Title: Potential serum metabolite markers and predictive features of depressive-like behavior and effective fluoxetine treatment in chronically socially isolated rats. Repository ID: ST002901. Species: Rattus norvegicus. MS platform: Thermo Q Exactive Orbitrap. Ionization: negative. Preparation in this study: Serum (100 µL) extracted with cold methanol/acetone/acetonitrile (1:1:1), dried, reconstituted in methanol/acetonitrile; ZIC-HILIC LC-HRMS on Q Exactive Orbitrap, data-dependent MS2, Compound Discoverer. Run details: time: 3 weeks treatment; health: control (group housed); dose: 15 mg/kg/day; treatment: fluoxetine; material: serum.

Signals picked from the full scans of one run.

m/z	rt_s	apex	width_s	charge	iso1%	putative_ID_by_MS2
213.0499	720	4.2e7	13	1	7
127.0526	720	1.1e7	13	1	5
281.0367	720	9.3e6	13	1	7
128.0366	720	6.6e6	13	1	6
257.0756	720	1.5e6	13	-	-
92.0352	720	4.7e5	23	-	-
164.0397	726	2.3e6	13	-	-
232.0263	726	6.8e5	13	-	-
104.0364	730	1.5e7	10	1	8
199.0342	730	1.3e6	10	1	5
89.0250	733	4.3e7	20	-	-
131.0473	733	1.4e7	13	1	4
172.0237	733	4.3e6	13	1	4
231.0601	733	3.2e6	13	-	-
74.0248	733	2.2e6	13	-	-
258.0705	733	1.3e6	13	-	-
135.0311	733	1.3e6	16	1	4
188.1047	733	1.1e6	13	-	-
113.0369	733	1.1e6	13	-	-
114.0208	733	5.2e5	13	-	-
89.0251	740	3.9e7	17	-	-
132.0315	740	1.4e6	13	1	5
87.0094	749	1.2e6	13	-	-
101.0254	749	6.4e5	85	1	4
203.0680	760	1.9e6	13	1	7
185.0574	760	6.7e5	13	-	-
87.0094	763	1.3e6	13	-	-
131.0838	766	2.1e7	13	1	4
174.0892	766	1.9e7	13	1	6
349.1840	766	1.5e6	10	-	-
90.0283	766	1.4e6	17	-	-
195.0516	766	1.1e6	17	1	6	C6H11O7-
242.0761	766	1.1e6	13	1	6
371.1659	766	6.2e5	13	-	-
165.0413	766	5.8e5	23	-	-	C5H9O6-
91.0043	769	1.8e6	53	-	-
101.0254	769	5.4e5	33	-	-
190.9293	773	1.3e6	13	1	2
132.8691	773	6.3e5	13	-	-
146.9398	773	5.4e5	13	-	-
274.1046	783	2.4e6	13	1	10
90.0284	783	1.3e6	23	-	-
214.0493	783	1.2e6	13	1	5
87.0094	786	1.4e6	36	-	-
92.0351	789	5.4e5	83	-	-
89.0250	793	3.9e7	30	-	-
161.0466	799	4.9e5	134	-	-
253.0502	803	1.9e6	13	1	7
101.0254	803	4.8e5	49	-	-
90.0284	816	1.4e6	53	-	-
630.8028	816	1.2e6	13	2	67
89.0250	836	4.1e7	39	1	3
302.1011	839	9.3e6	13	1	9
242.0803	839	3.3e6	13	1	7
91.0043	839	1.9e6	26	-	-
87.0094	839	1.3e6	53	-	-
201.0387	839	5.3e5	26	1	7
132.8690	849	4.8e5	13	-	-
89.0250	855	3.9e7	36	1	3
91.0043	858	1.7e6	23	-	-
61.9882	862	5.3e5	23	-	-
90.0284	872	1.3e6	69	-	-
91.0043	881	1.6e6	26	-	-
91.0043	888	1.7e6	13	-	-
61.9883	888	6.0e5	26	-	-
89.0251	901	3.8e7	26	-	-
158.9795	907	1.3e6	49	1	2
61.9882	907	6.2e5	16	-	-
89.0250	917	3.9e7	53	1	0
186.1255	921	1.1e6	13	1	7
87.0094	924	1.3e6	13	-	-
90.0284	930	1.3e6	23	-	-
96.9610	947	1.7e6	10	-	-
91.0043	950	2.1e6	59	-	-
160.8431	950	1.6e6	10	1	2
87.0094	950	1.3e6	43	-	-
187.8618	950	6.6e5	13	-	-
164.8370	950	4.7e5	13	-	-
61.9882	954	7.5e5	39	-	-
154.0633	970	4.2e7	13	1	6
163.0744	970	7.0e6	13	-	-
87.0094	970	1.3e6	23	-	-
309.1315	970	8.4e5	13	1	11
92.0351	970	6.5e5	138	-	-
110.0737	970	4.9e5	13	-	-
155.0604	970	4.8e5	13	1	6
91.0043	973	2.1e6	20	-	-
90.0284	973	1.3e6	20	-	-
103.0411	986	5.8e5	178	-	-
173.1052	990	3.6e7	16	1	6
91.0043	990	2.4e6	20	-	-
87.0093	990	1.4e6	13	-	-
219.1102	990	7.8e5	13	1	7
347.2159	990	7.0e5	10	-	-
174.1026	990	5.1e5	16	-	-
393.2216	990	4.8e5	10	-	-
89.0250	993	4.3e7	13	1	3	C3H5O3-
131.0838	993	1.1e7	13	1	6
183.1133	993	2.0e6	13	-	-
156.0790	993	7.3e5	13	-	-
241.0921	993	5.8e5	16	1	7
168.0788	1000	3.8e6	17	1	8
89.0250	1013	4.0e7	36	1	4	C3H5O3-
87.0094	1013	1.3e6	93	-	-
92.0351	1013	6.8e5	79	-	-
145.0993	1016	3.9e6	13	1	6
91.0043	1016	2.4e6	17	-	-
112.9870	1016	2.0e6	142	-	-
89.0250	1039	3.9e7	30	-	-
89.0251	1049	3.8e7	50	1	3
61.9882	1049	5.1e5	46	-	-
89.0250	1072	3.6e7	17	-	-
61.9883	1072	5.3e5	23	-	-
307.1510	1089	7.2e5	17	1	13
89.0250	1092	3.7e7	43	-	-
91.0043	1102	2.2e6	60	1	3
112.9870	1105	1.9e6	191	-	-
90.0284	1109	1.2e6	23	-	-
87.0094	1109	1.2e6	63	-	-
61.9882	1129	5.5e5	33	-	-
89.0250	1135	4.0e7	56	1	3
92.0351	1135	7.0e5	93	-	-
90.0283	1152	1.3e6	53	-	-
92.0351	1155	7.0e5	69	-	-
103.0411	1155	5.5e5	472	-	-
89.0250	1162	3.8e7	43	-	-
87.0094	1165	1.2e6	43	-	-
61.9882	1178	4.9e5	33	-	-
87.0094	1194	1.2e6	13	-	-
174.9569	1198	3.5e6	13	1	4
91.0043	1198	2.4e6	85	-	-
89.0251	1201	3.4e7	13	-	-
174.9569	1204	4.6e6	20	1	3
89.0250	1208	3.6e7	30	-	-
89.0251	1217	3.4e7	10	-	-
91.0043	1221	2.0e6	16	-	-
92.0350	1221	5.8e5	20	-	-
89.0250	1227	3.6e7	23	-	-
87.0094	1227	1.2e6	23	-	-
87.0095	1240	1.1e6	16	-	-
89.0250	1244	3.5e7	20	-	-
90.0284	1257	1.3e6	88	-	-
91.0043	1270	2.4e6	82	-	-
61.9882	1270	5.1e5	56	-	-
92.0351	1286	6.4e5	13	-	-
89.0251	1289	3.6e7	16	-	-
61.9882	1296	5.0e5	26	-	-
89.0250	1303	3.8e7	26	1	3
112.9870	1303	1.6e6	30	-	-
92.0351	1303	7.3e5	26	-	-
90.0284	1319	1.2e6	46	-	-
87.0094	1326	1.2e6	33	-	-
61.9883	1326	5.3e5	56	-	-
89.0251	1329	3.5e7	13	-	-
92.0351	1332	6.7e5	20	-	-
89.0250	1335	3.7e7	36	-	-
91.0043	1335	2.0e6	33	-	-
92.0350	1349	6.6e5	23	-	-
87.0094	1375	1.2e6	13	-	-
61.9883	1375	5.4e5	96	-	-
89.0250	1378	3.3e7	20	1	3
190.9293	1378	3.3e6	36	1	3
146.9398	1378	1.4e6	33	1	2
89.0250	1392	3.4e7	36	1	4
89.0250	1398	3.5e7	13	1	3
92.0351	1398	7.2e5	46	-	-
160.8430	1402	5.1e5	46	-	-
91.0043	1408	2.3e6	56	-	-
91.0043	1418	2.4e6	76	-	-
92.0351	1418	7.6e5	50	-	-
89.0250	1431	3.6e7	33	1	3
92.0351	1431	6.3e5	20	-	-
112.9870	1441	1.7e6	288	-	-
90.0284	1441	1.2e6	33	-	-
89.0250	1451	3.4e7	40	-	-
170.8342	1451	6.4e5	36	1	6
92.0350	1458	6.2e5	17	-	-
87.0094	1468	1.1e6	43	-	-
87.0094	1481	1.1e6	30	-	-
89.0251	1484	3.3e7	16	1	3
160.8430	1494	8.1e5	40	-	-
89.0250	1511	3.4e7	27	1	3
91.0043	1511	2.1e6	59	-	-
87.0094	1511	1.2e6	56	-	-
160.8431	1511	1.2e6	30	-	-
89.0250	1514	3.2e7	10	1	4
89.0251	1531	2.9e7	13	-	-
160.8431	1540	1.1e6	30	-	-
91.0043	1557	1.9e6	66	-	-
89.0250	1567	2.9e7	26	1	3
87.0094	1570	1.0e6	20	-	-
61.9882	1570	5.9e5	13	-	-
89.0250	1580	2.8e7	23	-	-
160.8430	1590	1.3e6	43	-	-
61.9882	1590	5.4e5	43	-	-
90.0284	1597	9.1e5	43	-	-
61.9883	1600	5.6e5	27	-	-
89.0250	1613	2.6e7	13	-	-
61.9882	1613	5.5e5	17	-	-
89.0250	1620	2.6e7	17	-	-
